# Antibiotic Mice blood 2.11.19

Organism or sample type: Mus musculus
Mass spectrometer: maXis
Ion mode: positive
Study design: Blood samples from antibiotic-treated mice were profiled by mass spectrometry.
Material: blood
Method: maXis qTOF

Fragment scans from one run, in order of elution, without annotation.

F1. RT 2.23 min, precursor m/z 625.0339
# large (over 25%)
622.028,623.032
# medium (5 to 25%)
540.006
# small (up to 5%)
558.016,477.983,393.970,541.011,475.993,455.989,413.979

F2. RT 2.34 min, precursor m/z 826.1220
# large (over 25%)
622.028,188.070
# medium (5 to 25%)
205.092,623.038
# small (up to 5%)
189.075,621.887,146.071,460.951

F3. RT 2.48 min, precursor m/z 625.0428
# large (over 25%)
622.027
# medium (5 to 25%)
623.029,540.006,477.990
# small (up to 5%)
558.017,455.991,541.008,393.968,475.988,415.971

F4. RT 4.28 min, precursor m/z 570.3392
# large (over 25%)
184.073
# medium (5 to 25%)
104.106,185.075,452.235,105.109,258.118,534.319
# small (up to 5%)
269.180,107.086,412.146

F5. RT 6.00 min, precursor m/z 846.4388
# large (over 25%)
119.085,415.209,281.137,135.080
# medium (5 to 25%)
416.212,120.089,437.192,282.146,136.086,147.064

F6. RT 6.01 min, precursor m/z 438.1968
# large (over 25%)
438.196,303.118
# medium (5 to 25%)
110.072,119.091,135.079,85.029

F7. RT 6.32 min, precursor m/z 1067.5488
# large (over 25%)
546.283,522.283,361.272,337.273,547.283,385.275,523.284
# medium (5 to 25%)
106.051,528.275,504.279

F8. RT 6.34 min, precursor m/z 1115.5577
# large (over 25%)
570.279,568.267,546.279,385.271,361.272,106.048,571.283,569.268
# medium (5 to 25%)
552.265,528.275

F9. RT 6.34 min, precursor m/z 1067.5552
# large (over 25%)
520.341,184.072,521.347,546.284
# medium (5 to 25%)
522.279,361.271,337.274,366.138,204.084,168.061

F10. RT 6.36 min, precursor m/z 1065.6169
# large (over 25%)
520.342,184.073,521.345
# medium (5 to 25%)
522.344,542.321,204.085,185.076,544.338,1063.673,138.052

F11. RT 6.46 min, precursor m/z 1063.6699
# large (over 25%)
520.340,544.339,1063.674,521.343,545.343
# medium (5 to 25%)
104.107,542.322,184.073,522.345
# small (up to 5%)
546.346

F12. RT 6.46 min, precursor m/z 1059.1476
# large (over 25%)
520.339,544.340,542.323
# medium (5 to 25%)
104.105,521.340,545.342,204.085,543.333,647.430
# small (up to 5%)
1039.685

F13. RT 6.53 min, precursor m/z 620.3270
# large (over 25%)
540.007,558.014,477.991,455.990
# medium (5 to 25%)
415.971,393.970,413.974,475.996,184.076,435.308

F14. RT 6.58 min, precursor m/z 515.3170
# large (over 25%)
459.247,313.271,146.981
# medium (5 to 25%)
240.098,184.071,104.108,460.251,314.274,473.268,257.245

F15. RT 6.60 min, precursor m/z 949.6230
# large (over 25%)
184.072,496.341
# medium (5 to 25%)
497.350,762.970,136.074,518.327,478.311,104.105,185.125
# small (up to 5%)
316.114

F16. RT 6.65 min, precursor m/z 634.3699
# large (over 25%)
184.073
# medium (5 to 25%)
185.076,86.097,146.976,201.108,185.055,241.072
# small (up to 5%)
274.096,174.081,256.065

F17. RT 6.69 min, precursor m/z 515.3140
# large (over 25%)
104.106,459.247
# medium (5 to 25%)
313.271,478.327,146.981,478.258
# small (up to 5%)
86.095,460.251,515.317,240.101

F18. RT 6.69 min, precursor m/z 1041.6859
# large (over 25%)
496.339,546.355,1041.691,547.361,497.343
# medium (5 to 25%)
104.106,184.074,518.324,548.366,519.325

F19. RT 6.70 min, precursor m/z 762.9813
# large (over 25%)
104.107,518.322
# medium (5 to 25%)
184.075,496.343,105.107,459.254,761.444
# small (up to 5%)
519.316,478.331,497.356

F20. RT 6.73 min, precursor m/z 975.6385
# large (over 25%)
496.340,497.341
# medium (5 to 25%)
184.073,498.348,104.108
# small (up to 5%)
478.333,519.324,496.183,648.398,182.084

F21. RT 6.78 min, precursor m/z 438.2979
# large (over 25%)
266.283
# medium (5 to 25%)
284.293,267.283,184.077,140.069,331.235,225.975,155.013,228.974,336.205

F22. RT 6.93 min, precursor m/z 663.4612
# large (over 25%)
184.073,343.222
# medium (5 to 25%)
344.228,317.207
# small (up to 5%)
185.079,318.207,318.225,622.023,325.220,125.001

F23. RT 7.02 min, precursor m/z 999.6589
# large (over 25%)
359.190,377.197,679.419,360.192,661.411,680.429
# medium (5 to 25%)
378.206,341.178,359.144,662.420

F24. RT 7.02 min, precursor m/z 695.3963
# large (over 25%)
357.151,184.073
# medium (5 to 25%)
375.157,358.155,355.156,185.073,240.052,356.138,125.995,494.221

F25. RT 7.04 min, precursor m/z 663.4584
# large (over 25%)
184.073
# medium (5 to 25%)
343.226,475.350,622.033,344.229,185.080,476.337,325.210
# small (up to 5%)
378.155,149.089

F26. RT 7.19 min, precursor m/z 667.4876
# large (over 25%)
184.072
# medium (5 to 25%)
622.035,345.235,623.030,239.239,346.244,483.327,664.418,339.290,378.110

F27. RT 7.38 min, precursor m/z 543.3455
# large (over 25%)
104.106,487.278
# medium (5 to 25%)
506.359,341.306,488.280,86.095,105.108
# small (up to 5%)
146.983,543.340,507.349

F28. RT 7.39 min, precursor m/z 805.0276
# large (over 25%)
184.073,104.106
# medium (5 to 25%)
546.358,185.078,524.375
# small (up to 5%)
544.334,487.277,445.171,538.390,488.249

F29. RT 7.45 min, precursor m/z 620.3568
# large (over 25%)
184.072,540.005,477.990,558.017
# medium (5 to 25%)
475.988,393.968,479.335,455.992,415.972,457.982

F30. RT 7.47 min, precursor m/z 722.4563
# large (over 25%)
184.074
# medium (5 to 25%)
104.106,185.079,283.021
# small (up to 5%)
722.448,462.325,466.362,284.170,229.040,307.043
